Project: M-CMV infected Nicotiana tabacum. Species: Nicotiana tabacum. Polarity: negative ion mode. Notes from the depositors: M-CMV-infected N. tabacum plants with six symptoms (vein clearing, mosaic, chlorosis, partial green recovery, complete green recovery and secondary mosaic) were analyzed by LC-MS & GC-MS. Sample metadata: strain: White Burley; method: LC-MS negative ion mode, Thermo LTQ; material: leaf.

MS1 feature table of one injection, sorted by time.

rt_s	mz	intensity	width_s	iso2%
137	363.2	5.0e2	2	-
137	503.7	4.9e2	4	-
137	431.1	2.9e3	2	-
137	350.3	2.7e3	2	-
137	390.3	2.1e3	3	-
137	414.1	1.7e3	2	-
137	407.2	1.3e3	2	-
137	736.8	1.2e3	2	-
137	218.1	1.2e3	2	-
137	467.8	9.4e2	3	-
137	415.2	8.7e2	2	-
137	406.2	8.2e2	3	-
137	420.9	7.7e2	5	-
137	399.8	5.9e2	3	-
137	454.1	5.8e2	3	-
137	453.2	5.2e2	8	-
138	385.2	1.9e3	3	-
138	336.3	1.3e3	3	-
138	404.2	9.2e2	2	-
138	389.5	8.7e2	2	-
138	400.9	8.5e2	8	-
138	194.1	7.8e2	16	-
138	513.3	7.6e2	5	-
138	388.4	7.6e2	7	-
138	430.1	6.9e2	3	-
138	282.7	6.8e2	2	-
138	628.0	4.7e2	2	-
138	215.0	4.0e3	2	-
138	592.0	2.2e3	2	-
138	321.1	1.2e3	5	-
139	455.2	8.9e2	4	-
139	448.1	7.4e2	3	-
139	236.1	7.3e2	10	-
139	343.1	5.8e2	5	-
139	393.2	1.0e3	3	-
139	400.3	4.7e2	17	-
140	363.1	9.0e2	3	-
140	629.4	5.0e2	4	-
140	585.4	4.8e2	8	-
140	279.1	4.2e3	3	-
140	784.2	1.6e3	2	-
140	375.1	6.1e2	4	-
140	361.1	5.7e2	3	-
140	328.8	5.2e2	4	-
141	265.1	2.3e3	3	-
141	417.3	2.2e3	2	-
141	349.2	8.8e2	2	-
141	462.2	6.2e2	3	-
141	440.4	5.1e2	4	-
141	530.1	4.9e2	4	-
141	325.0	4.8e2	4	-
142	445.3	4.9e2	3	-
142	548.2	1.1e3	2	-
142	458.4	8.9e2	2	-
143	419.2	1.5e3	3	-
143	356.2	1.2e3	2	-
143	471.1	9.7e2	3	-
143	357.2	7.4e2	6	-
144	390.1	3.0e3	2	26
144	431.2	2.5e3	2	-
144	736.9	2.4e3	2	23
144	414.1	1.9e3	2	-
144	404.1	1.3e3	2	-
144	406.1	1.2e3	3	-
144	372.2	8.0e2	3	-
144	405.1	6.6e2	5	-
144	429.3	5.4e2	8	-
144	323.0	1.6e3	2	-
144	386.1	1.4e3	3	-
144	430.3	1.0e3	4	-
144	333.3	7.9e2	3	-
145	359.2	1.3e3	2	-
145	363.3	9.5e2	3	-
145	362.0	6.8e2	3	-
146	236.8	2.0e3	31	-
146	388.9	5.9e2	4	-
146	441.4	5.5e2	3	-
146	593.7	4.8e2	11	-
146	340.3	4.8e2	5	-
146	660.6	2.1e3	3	-
147	98.2	2.9e3	16	-
147	486.2	2.4e3	2	-
147	206.3	1.3e3	6	-
147	820.0	1.1e3	1	-
147	433.1	9.2e2	3	-
147	226.1	7.2e2	8	-
147	409.1	7.0e2	3	-
147	436.1	5.4e2	5	-
147	238.9	3.6e3	2	-
147	367.1	2.5e3	2	-
147	257.1	6.4e2	6	-
147	314.3	6.2e2	12	-
147	238.1	5.1e2	4	-
147	399.0	5.1e2	5	-
148	298.1	3.0e3	2	-
148	258.6	9.9e2	4	-
148	509.3	7.3e2	5	-
148	344.2	7.0e2	3	-
148	334.2	6.0e2	2	-
148	432.6	5.7e2	4	-
148	533.0	1.2e3	2	-
148	361.2	1.1e3	3	-
149	515.0	1.7e3	2	-
149	388.3	5.0e2	12	-
149	424.2	4.9e2	7	-
149	160.2	1.1e3	29	-
149	573.3	5.7e2	5	-
149	427.5	4.8e2	6	-
150	397.1	1.0e3	3	-
150	282.4	8.6e2	4	-
150	414.1	6.3e2	2	-
150	527.3	5.8e2	3	-
150	420.3	5.3e2	10	-
150	453.2	5.0e2	5	-
150	417.3	2.2e3	3	-
150	259.1	6.0e2	12	-
150	416.3	5.3e2	5	-
150	634.8	4.7e2	9	-
151	431.3	5.7e2	6	-
151	493.3	5.6e2	4	-
151	416.1	5.3e2	8	-
151	250.4	1.7e3	19	-
151	521.1	1.7e3	2	15
151	356.2	1.4e3	3	-
151	443.3	5.4e2	4	-
151	425.1	4.7e2	11	-
152	228.2	1.1e3	29	-
153	344.3	1.4e3	3	-
153	397.1	1.5e3	2	-
153	433.3	1.3e3	3	-
154	361.1	1.1e3	3	-
154	329.1	9.1e2	2	-
154	714.4	7.2e2	2	-
154	125.1	3.8e3	3	-
154	357.3	1.9e3	2	-
154	365.2	1.4e3	2	-
155	236.3	1.3e3	5	-
155	285.2	5.3e2	7	-
155	219.1	1.5e3	6	-
155	499.3	1.5e3	3	-
155	500.1	6.0e2	5	-
156	403.2	1.2e3	3	-
156	405.1	1.9e3	3	-
156	327.2	4.7e2	12	-
157	214.2	1.6e3	3	-
157	553.2	5.9e2	3	-
157	364.1	5.5e2	3	-
157	194.0	5.0e2	22	-
157	429.1	7.8e2	4	-
157	388.3	5.2e2	10	-
157	258.3	5.0e2	7	-
158	371.1	2.4e3	3	-
158	372.2	1.1e3	2	-
158	351.2	9.4e2	3	-
158	336.2	6.3e2	3	-
158	342.2	1.9e3	2	-
158	512.1	4.8e2	4	-
159	232.1	2.1e3	22	-
159	206.4	1.5e3	3	-
159	355.1	1.4e3	3	-
159	463.3	9.6e2	2	-
159	354.4	8.8e2	4	-
159	523.3	5.6e2	4	-
159	482.4	4.7e2	7	-
159	435.3	1.1e3	3	-
159	311.2	9.0e2	4	-
159	258.6	7.1e2	4	-
159	301.2	6.1e2	5	-
159	487.2	4.9e2	3	-
160	365.2	3.0e3	3	-
160	243.1	1.5e3	3	-
160	526.2	8.8e2	2	-
160	331.1	5.7e2	9	-
160	409.2	5.6e2	5	-
160	335.3	5.4e2	8	-
160	467.3	2.1e3	3	-
161	127.1	3.1e3	24	-
161	481.3	1.4e3	3	-
161	340.9	1.0e3	2	-
161	359.1	7.7e2	7	-
161	324.2	6.4e2	8	-
161	407.2	1.7e3	3	-
161	431.2	1.5e3	3	-
161	517.0	1.0e3	4	-
161	275.0	5.2e2	8	-
162	421.2	9.1e2	4	-
162	235.1	3.3e3	3	-
162	236.2	1.3e3	6	-
162	619.1	8.4e2	3	-
162	314.3	6.1e2	13	-
162	459.2	4.9e2	4	-
163	271.1	1.1e3	2	-
163	415.1	2.5e3	2	-
163	305.0	1.2e3	3	-
163	345.2	1.0e3	4	-
163	475.2	5.3e2	8	-
163	346.2	5.1e2	3	-
163	339.1	5.1e2	12	-
164	318.6	1.7e3	14	-
164	417.3	1.1e3	3	-
